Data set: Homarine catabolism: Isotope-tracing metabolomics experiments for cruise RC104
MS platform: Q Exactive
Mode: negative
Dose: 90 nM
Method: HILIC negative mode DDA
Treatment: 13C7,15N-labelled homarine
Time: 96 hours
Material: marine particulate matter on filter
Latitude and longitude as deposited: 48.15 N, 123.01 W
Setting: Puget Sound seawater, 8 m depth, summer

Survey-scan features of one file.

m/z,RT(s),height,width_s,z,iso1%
157.0106,1374,1.9e4,19,-,-
124.0585,1374,1.8e4,43,-,-
143.0702,1374,1.3e4,10,-,-
211.9115,1375,5.4e4,8,-,-
215.0822,1375,1.5e4,25,-,-
91.0207,1377,6.6e4,206,-,-
185.0824,1377,2.9e4,47,-,-
121.0587,1378,2.0e4,26,-,-
146.0964,1378,2.0e4,55,-,-
195.0879,1378,1.5e4,13,-,-
314.8806,1378,1.5e4,15,-,-
242.1041,1378,1.4e4,10,-,-
122.0541,1378,1.3e4,14,-,-
212.2362,1379,3.7e4,14,-,-
134.0460,1379,1.6e4,9,-,-
113.0230,1380,1.4e4,14,-,-
250.9218,1381,1.9e4,22,-,-
157.0102,1381,1.9e4,17,-,-
264.9426,1381,1.7e4,81,-,-
246.0992,1381,1.5e4,14,-,-
212.1234,1384,2.0e4,22,-,-
137.0708,1384,1.7e4,35,-,-
128.0453,1384,1.5e4,10,-,-
123.6698,1384,1.4e4,50,-,-
211.2788,1385,4.2e4,13,-,-
196.0620,1385,1.9e4,8,-,-
149.0822,1385,1.8e4,31,-,-
61.1150,1387,9.4e4,15,-,-
174.9401,1387,3.9e4,35,-,-
263.9115,1387,2.0e4,19,-,-
187.9299,1387,1.8e4,25,-,-
135.9815,1388,3.0e4,48,-,-
270.0654,1388,2.1e4,35,-,-
156.9384,1388,1.8e4,118,-,-
227.0571,1388,1.6e4,27,-,-
261.9128,1389,1.6e4,20,-,-
152.9824,1391,5.1e4,49,-,-
92.9742,1391,2.3e4,39,-,-
192.9716,1392,5.9e4,153,-,-
222.9292,1392,5.1e4,194,-,-
191.9747,1393,5.2e4,82,-,-
225.0887,1393,2.1e4,15,-,-
171.1380,1393,1.7e4,47,-,-
126.0548,1394,2.5e4,9,-,-
158.0461,1395,4.1e4,28,-,-
204.0519,1395,3.1e4,10,-,-
220.9159,1395,2.3e4,14,-,-
229.0726,1395,2.3e4,23,-,-
131.9967,1395,2.3e4,37,-,-
215.0929,1395,1.8e4,5,-,-
103.0136,1395,1.7e4,16,-,-
150.0490,1395,1.6e4,6,-,-
143.0351,1396,3.1e4,20,-,-
178.0249,1396,2.1e4,10,-,-
148.0141,1396,2.1e4,10,-,-
153.0488,1396,2.0e4,16,-,-
197.0673,1396,2.0e4,11,-,-
111.0380,1396,1.9e4,14,-,-
125.0537,1396,1.9e4,9,-,-
211.0730,1396,1.9e4,11,-,-
198.0514,1396,1.6e4,8,-,-
134.9862,1396,1.4e4,9,-,-
61.0136,1398,2.1e4,23,-,-
143.0702,1398,1.9e4,24,-,-
211.9119,1399,4.4e4,11,-,-
183.0667,1399,3.4e4,12,-,-
151.0250,1399,2.5e4,15,-,-
108.0077,1399,1.4e4,7,-,-
208.9491,1400,5.4e4,63,-,-
84.0208,1400,2.3e4,8,-,-
229.0838,1400,1.9e4,24,-,-
141.0487,1400,1.6e4,13,-,-
129.0446,1400,1.3e4,5,-,-
61.0014,1402,3.4e4,30,-,-
132.0385,1402,2.6e4,14,-,-
156.9073,1402,2.5e4,15,-,-
188.0932,1402,2.3e4,9,-,-
109.0223,1402,2.2e4,12,-,-
192.0518,1402,1.7e4,14,-,-
192.0882,1402,1.5e4,9,-,-
116.9272,1403,4.4e4,31,-,-
138.0378,1403,2.9e4,19,-,-
157.0106,1403,2.5e4,24,-,-
113.0231,1403,2.5e4,21,-,-
172.0700,1403,1.8e4,12,-,-
190.0805,1403,1.5e4,14,-,-
211.2788,1404,4.6e4,22,-,-
168.9601,1404,2.8e4,43,-,-
61.0255,1404,2.8e4,47,-,-
193.9723,1404,1.9e4,27,-,-
238.9479,1404,1.7e4,8,-,-
261.9130,1404,1.6e4,10,-,-
123.6876,1404,1.4e4,15,-,-
98.9655,1406,9.6e4,118,-,-
190.9178,1408,4.0e4,32,-,-
149.9615,1410,5.7e4,84,-,-
114.9850,1410,1.9e4,13,-,-
106.0157,1411,3.9e4,11,-,-
143.0450,1412,7.2e4,16,-,-
122.0711,1412,4.5e4,28,-,-
112.0584,1412,3.1e4,12,-,-
121.0587,1412,2.8e4,25,-,-
116.0190,1412,2.4e4,59,-,-
117.0289,1412,2.0e4,16,-,-
109.0758,1412,1.8e4,16,-,-
150.9583,1413,6.7e4,75,-,-
161.0822,1413,5.1e4,40,-,-
148.1120,1413,4.7e4,61,-,-
212.1310,1413,4.0e4,26,-,-
129.0909,1413,3.0e4,34,-,-
196.0620,1413,2.5e4,23,-,-
94.9629,1414,8.5e4,87,-,-
162.0775,1414,5.3e4,34,-,-
119.0431,1414,3.0e4,20,-,-
240.0885,1414,2.2e4,16,-,-
258.0994,1414,1.8e4,7,-,-
64.0053,1415,4.5e4,9,-,-
141.0487,1415,4.2e4,8,-,-
63.9994,1415,4.1e4,30,-,-
212.0173,1415,3.9e4,67,-,-
112.9843,1415,3.4e4,27,-,-
147.0382,1415,3.2e4,12,-,-
229.0839,1415,2.8e4,15,-,-
242.1044,1415,2.4e4,7,-,-
160.0699,1415,2.2e4,29,-,-
173.0823,1416,7.9e4,39,-,-
124.0266,1416,3.5e4,14,-,-
124.0585,1416,3.2e4,25,-,-
138.9132,1416,3.1e4,47,-,-
129.0446,1416,2.5e4,6,-,-
198.0777,1417,5.3e4,40,-,-
146.0461,1417,3.7e4,11,-,-
204.0883,1418,4.4e4,43,-,-
117.0291,1418,3.5e4,11,-,-
61.0255,1418,3.4e4,10,-,-
166.0533,1418,3.1e4,19,-,-
142.0498,1418,2.8e4,15,-,-
106.0328,1418,2.3e4,7,-,-
97.0277,1418,2.1e4,18,-,-
211.2788,1420,6.2e4,15,-,-
61.0360,1420,6.0e4,23,-,-
244.0835,1420,4.8e4,50,-,-
212.2361,1420,3.4e4,19,-,-
101.9819,1420,3.3e4,13,-,-
151.0331,1420,2.8e4,22,-,-
148.0617,1421,3.2e4,31,-,-
192.0517,1421,3.0e4,16,-,-
149.0821,1421,2.7e4,20,-,-
186.0412,1421,2.3e4,12,-,-
216.0884,1423,8.3e4,81,-,-
164.0819,1423,7.6e4,40,-,-
147.0552,1423,7.3e4,16,-,-
117.0445,1423,6.2e4,62,-,-
119.0602,1423,5.7e4,56,-,-
260.0786,1423,3.6e4,10,-,-
231.0881,1423,3.5e4,41,-,-
80.0125,1423,3.2e4,10,-,-
118.0134,1423,3.1e4,15,-,-
158.0553,1423,3.0e4,30,-,-
243.0995,1423,2.8e4,17,-,-
161.0539,1423,2.8e4,8,-,-
131.9966,1423,2.7e4,10,-,-
92.9660,1423,2.4e4,49,-,-
227.0571,1423,2.3e4,17,-,-
172.0507,1424,8.2e4,38,-,-
186.0776,1424,7.8e4,27,-,-
165.0659,1424,6.1e4,11,-,-
106.0154,1424,5.9e4,8,-,-
93.0193,1424,5.8e4,7,-,-
159.0399,1424,5.8e4,17,-,-
203.0931,1424,5.7e4,30,-,-
158.0462,1424,5.4e4,16,-,-
126.0548,1424,4.5e4,34,-,-
185.0824,1424,4.5e4,21,-,-
226.0728,1424,4.3e4,52,-,-
153.0770,1424,4.1e4,14,-,-
204.0770,1424,3.7e4,24,-,-
158.0713,1424,3.5e4,36,-,-
211.0830,1424,3.5e4,19,-,-
79.0163,1424,3.4e4,9,-,-
241.0838,1424,3.1e4,47,-,-
190.0806,1424,3.1e4,13,-,-
83.0190,1424,2.9e4,14,-,-
95.0318,1424,2.7e4,17,-,-
71.0237,1424,2.6e4,10,-,-
139.0694,1424,2.6e4,7,-,-
137.0708,1425,4.6e4,37,-,-
163.0696,1425,4.2e4,21,-,-
210.0778,1425,3.6e4,17,-,-
264.0736,1425,2.5e4,10,-,-
83.0317,1426,5.6e4,24,-,-
164.9384,1426,5.5e4,95,-,-
212.8739,1426,4.5e4,4,-,-
125.0537,1427,3.6e4,18,-,-
81.0081,1427,3.4e4,18,-,-
251.0780,1427,3.3e4,8,-,-
201.0774,1428,9.9e4,83,-,-
211.0619,1428,3.4e4,45,-,-
177.0489,1428,2.1e4,12,-,-
108.0319,1429,2.5e4,14,-,-
